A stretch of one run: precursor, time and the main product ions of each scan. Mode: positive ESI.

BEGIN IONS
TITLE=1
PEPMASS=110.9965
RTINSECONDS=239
62.929 999
64.927 451
65.038 144
67.054 267
69.033 129
69.069 176
70.065 782
71.048 194
71.085 126
73.027 180
77.038 400
79.054 321
81.069 211
87.043 230
88.075 388
89.059 492
91.053 256
93.068 105
95.084 170
97.065 102
105.069 161
107.085 139
END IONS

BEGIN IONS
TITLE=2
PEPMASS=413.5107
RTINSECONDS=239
62.929 999
64.927 399
65.038 154
67.054 320
69.069 123
70.065 751
71.049 111
73.027 131
77.038 228
79.054 244
80.054 99
81.069 208
87.044 185
88.075 330
89.059 390
91.053 246
93.067 101
95.085 117
105.069 130
107.085 222
119.084 381
133.085 153
END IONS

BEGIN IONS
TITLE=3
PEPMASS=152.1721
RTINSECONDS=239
62.929 999
64.926 364
65.038 151
67.054 341
69.069 160
70.065 810
71.048 181
73.028 147
77.038 380
79.054 221
81.069 162
87.043 235
88.075 328
89.059 468
90.976 120
91.054 409
93.068 120
95.086 171
105.068 108
107.084 244
119.085 807
133.086 165
END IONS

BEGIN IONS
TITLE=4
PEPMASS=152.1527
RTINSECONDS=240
62.928 663
64.926 297
67.054 214
69.034 119
69.070 125
70.065 601
71.085 127
73.028 154
77.038 216
79.054 208
81.069 159
87.043 181
88.075 243
89.059 295
91.054 324
95.085 147
105.069 117
107.084 453
119.085 999
120.088 111
133.085 123
135.081 161
END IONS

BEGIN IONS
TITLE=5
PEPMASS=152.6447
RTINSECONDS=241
62.928 221
64.927 108
65.038 36
67.054 71
69.033 117
70.065 154
73.028 50
77.038 88
79.054 69
81.069 48
83.048 62
85.028 48
87.043 58
88.075 61
89.059 131
91.053 185
93.068 33
105.069 57
107.085 321
119.085 999
120.088 101
135.080 97
END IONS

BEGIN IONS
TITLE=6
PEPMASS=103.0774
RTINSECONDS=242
62.922 999
64.920 352
65.032 244
67.048 309
69.026 477
69.062 121
70.058 449
71.042 278
73.021 227
77.031 437
79.046 270
80.045 143
81.061 206
83.041 271
85.019 140
87.035 287
88.066 217
89.051 481
90.966 132
91.045 886
93.060 142
95.075 161
END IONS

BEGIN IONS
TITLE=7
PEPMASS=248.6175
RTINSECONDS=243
62.928 133
64.926 56
67.054 35
69.033 100
69.070 24
70.065 61
71.049 30
73.028 40
77.038 54
79.054 31
81.069 29
83.049 41
85.028 37
87.043 31
88.075 35
89.059 50
91.054 159
105.069 39
107.085 343
119.085 999
120.088 85
135.079 86
END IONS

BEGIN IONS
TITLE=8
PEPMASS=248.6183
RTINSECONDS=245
62.928 122
64.926 56
65.038 29
67.054 41
69.033 110
69.069 27
70.065 134
73.028 31
77.038 52
79.053 41
83.048 50
85.027 31
87.044 39
88.075 45
89.059 68
91.053 151
105.069 42
107.085 306
108.088 28
119.085 999
120.088 84
135.079 106
END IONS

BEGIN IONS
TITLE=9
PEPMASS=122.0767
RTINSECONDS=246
62.929 751
64.926 307
65.038 100
67.054 237
69.033 115
69.069 102
70.065 999
71.049 153
71.085 106
73.028 135
77.038 278
79.054 150
81.069 147
87.044 238
88.075 212
89.060 339
91.054 259
95.084 116
105.069 150
107.084 313
119.085 939
120.088 112
END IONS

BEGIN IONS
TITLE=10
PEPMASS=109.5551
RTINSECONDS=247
62.928 999
64.927 538
65.038 140
67.054 303
69.069 190
70.065 821
71.049 164
71.085 115
73.028 216
73.064 126
77.037 408
79.054 190
81.069 195
87.043 200
88.075 263
89.059 430
91.054 302
93.070 150
95.084 205
102.090 124
105.068 185
107.084 237
END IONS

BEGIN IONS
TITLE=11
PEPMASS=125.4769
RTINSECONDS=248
62.928 999
64.927 414
65.038 168
67.054 276
69.069 170
70.065 987
71.049 164
71.068 117
73.028 153
77.038 429
79.053 277
80.053 162
81.070 228
87.044 164
88.075 267
89.059 609
90.976 137
91.054 393
93.069 111
107.084 198
119.085 368
123.080 143
END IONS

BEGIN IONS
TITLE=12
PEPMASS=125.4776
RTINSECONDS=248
62.928 999
64.926 380
65.038 171
67.054 240
69.069 127
70.065 981
71.049 232
71.085 109
73.028 148
77.038 344
79.053 232
81.070 247
87.043 280
88.075 420
89.059 674
91.054 322
93.069 150
95.084 129
105.069 126
107.085 202
119.084 383
123.079 122
END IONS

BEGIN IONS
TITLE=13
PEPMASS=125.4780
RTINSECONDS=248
62.929 769
64.926 305
65.038 85
67.054 183
69.070 167
70.065 999
71.049 85
71.085 139
73.028 183
77.038 301
79.054 233
80.052 79
81.069 210
87.044 198
88.075 242
89.059 410
91.054 319
93.069 94
95.085 134
105.069 122
107.084 155
119.085 204
END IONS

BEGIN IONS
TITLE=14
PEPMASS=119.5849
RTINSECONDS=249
62.928 780
64.927 404
65.038 92
67.054 232
69.069 119
70.065 999
71.049 131
71.085 88
73.027 144
77.038 215
79.054 109
80.055 77
81.069 155
87.043 193
88.075 266
89.059 416
90.975 96
91.054 256
93.069 95
95.085 103
105.070 84
107.084 110
END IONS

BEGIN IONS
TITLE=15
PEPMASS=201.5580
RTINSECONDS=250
62.928 860
64.926 382
65.038 121
67.053 206
69.069 146
70.065 999
71.049 135
71.085 130
73.027 146
77.038 316
79.054 165
81.069 138
87.044 274
88.075 318
89.059 470
91.054 225
93.069 94
102.090 106
105.069 106
107.084 130
119.085 151
133.085 124
END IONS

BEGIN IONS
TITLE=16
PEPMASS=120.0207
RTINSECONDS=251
62.928 999
64.927 441
65.038 128
67.054 269
69.070 224
70.065 828
71.048 162
71.084 107
73.028 276
77.038 291
79.054 232
80.052 120
81.069 188
83.049 107
83.084 113
87.043 284
88.075 332
89.059 792
90.976 142
91.053 262
93.068 145
95.085 172
END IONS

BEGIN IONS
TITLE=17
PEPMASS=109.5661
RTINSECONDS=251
62.928 999
64.926 348
65.038 112
67.054 260
68.049 75
69.070 216
70.065 645
71.049 128
71.085 96
73.028 237
77.038 345
79.054 165
81.069 144
87.044 301
88.075 231
89.059 672
90.976 107
91.053 183
93.069 141
95.085 122
105.069 86
107.084 95
END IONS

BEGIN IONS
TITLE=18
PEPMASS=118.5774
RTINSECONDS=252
62.929 999
64.926 473
65.038 120
67.054 353
69.069 200
70.065 737
71.049 175
73.029 340
77.038 351
79.054 203
80.054 102
81.069 165
87.044 187
88.075 317
89.059 602
90.975 108
91.053 260
93.069 129
95.085 157
97.064 126
105.069 141
107.085 112
END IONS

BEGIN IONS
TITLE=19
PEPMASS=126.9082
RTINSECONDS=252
62.923 999
64.921 383
65.033 129
67.048 304
69.063 185
70.059 616
71.043 146
73.022 262
73.058 90
77.031 253
79.047 220
80.045 122
81.062 196
83.077 103
87.036 209
88.067 185
89.051 546
91.046 219
93.062 134
95.076 91
107.076 129
119.074 108
END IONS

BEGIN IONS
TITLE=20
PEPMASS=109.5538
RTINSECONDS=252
62.928 999
64.926 419
65.038 127
67.054 245
69.069 151
70.065 564
71.048 140
71.085 93
73.028 288
77.037 318
79.054 179
80.054 152
81.069 182
87.043 239
88.075 196
89.059 615
90.976 94
91.053 214
93.069 189
95.085 144
99.043 83
107.083 104
END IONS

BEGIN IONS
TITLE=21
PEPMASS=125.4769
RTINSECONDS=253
62.929 999
64.926 462
65.038 158
67.054 238
69.069 155
70.065 590
71.048 164
71.085 149
73.028 230
77.038 254
79.054 271
80.054 151
81.070 166
87.043 273
88.075 218
89.059 681
91.053 238
93.069 129
95.085 179
97.063 107
105.069 127
107.084 144
END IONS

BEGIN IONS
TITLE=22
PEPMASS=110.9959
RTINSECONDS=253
62.928 999
64.927 487
65.038 146
67.054 324
69.070 147
70.065 521
71.049 158
71.085 92
73.028 256
77.038 350
79.054 169
81.069 235
87.044 245
88.076 177
89.059 598
90.975 95
91.054 253
95.085 167
101.059 101
102.067 94
102.090 93
107.084 119
END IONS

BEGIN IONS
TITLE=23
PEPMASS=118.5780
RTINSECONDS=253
62.929 999
64.927 383
65.038 131
67.054 245
69.069 177
70.065 506
71.048 154
71.085 104
73.028 285
77.038 264
79.054 215
80.052 111
81.069 241
87.043 227
88.076 187
89.059 682
90.976 103
91.054 287
93.068 141
95.085 155
105.070 105
107.085 131
END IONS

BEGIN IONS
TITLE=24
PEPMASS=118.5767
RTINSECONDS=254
62.929 999
64.927 386
65.039 126
67.054 319
69.069 175
70.065 450
71.048 155
71.086 99
73.028 303
77.038 272
79.054 188
80.054 195
81.069 248
83.049 92
87.043 269
88.076 202
89.059 566
91.054 244
93.069 151
95.084 122
105.069 107
107.085 214
END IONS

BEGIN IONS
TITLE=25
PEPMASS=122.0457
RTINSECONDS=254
62.923 999
64.920 387
65.031 119
67.047 236
69.063 166
70.058 413
71.042 118
73.021 210
77.031 370
79.046 180
80.045 140
81.061 172
83.076 91
87.035 181
88.067 146
89.051 582
90.967 100
91.045 229
93.060 152
95.075 157
107.074 122
119.072 155
END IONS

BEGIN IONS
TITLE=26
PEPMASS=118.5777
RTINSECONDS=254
62.929 999
64.927 443
65.039 156
67.053 307
69.069 155
70.065 360
71.048 143
73.028 240
73.064 113
77.038 267
79.054 240
80.052 128
81.069 228
87.043 254
88.075 182
89.059 750
91.054 261
93.069 152
95.084 207
105.069 121
107.084 107
109.100 122
END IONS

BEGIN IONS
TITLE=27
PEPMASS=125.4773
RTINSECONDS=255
62.928 999
64.926 371
65.038 124
67.054 291
69.069 160
70.065 414
71.049 138
73.028 252
77.038 316
79.054 250
81.070 145
87.043 233
88.075 154
89.059 529
91.053 201
93.069 182
95.084 154
97.065 93
102.090 78
105.069 96
107.084 118
119.084 96
END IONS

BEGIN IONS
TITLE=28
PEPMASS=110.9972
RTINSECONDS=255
62.929 999
64.926 521
65.037 156
67.054 261
69.069 199
70.065 472
71.049 205
73.028 355
73.065 110
77.038 396
79.054 200
80.052 170
81.069 217
83.049 107
87.043 359
88.076 124
89.059 701
91.054 237
93.069 119
95.085 135
105.070 174
107.085 150
END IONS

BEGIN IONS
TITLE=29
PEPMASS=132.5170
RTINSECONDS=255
62.929 999
64.927 475
65.038 125
67.053 307
69.069 239
70.065 495
71.049 198
71.085 120
73.028 296
77.038 345
79.054 290
80.054 185
81.069 292
87.044 301
88.075 237
89.059 799
91.054 234
93.069 179
95.084 284
105.070 140
107.084 146
119.085 118
END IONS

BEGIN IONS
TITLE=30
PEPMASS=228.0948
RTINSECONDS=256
62.922 999
64.920 424
65.032 137
67.047 362
69.062 203
70.058 442
71.042 213
73.021 242
73.056 129
77.030 305
79.046 226
80.044 168
81.061 162
87.035 296
88.066 133
89.051 587
91.045 215
93.060 140
95.075 122
97.055 120
105.059 119
133.073 131
END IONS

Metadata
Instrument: 6540 Q-TOF LC/MS
Preparation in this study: Purified toxin standards analysed by reverse-phase LC-MS/MS on an Agilent 6540 Q-TOF.
Study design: Each run is a single purified toxin, so there are no biological comparison groups.
Run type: standard
Material: azaspiracid AZA-8
Data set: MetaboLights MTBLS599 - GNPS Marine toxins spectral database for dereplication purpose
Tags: GNPS Metabolomics MetaboLights
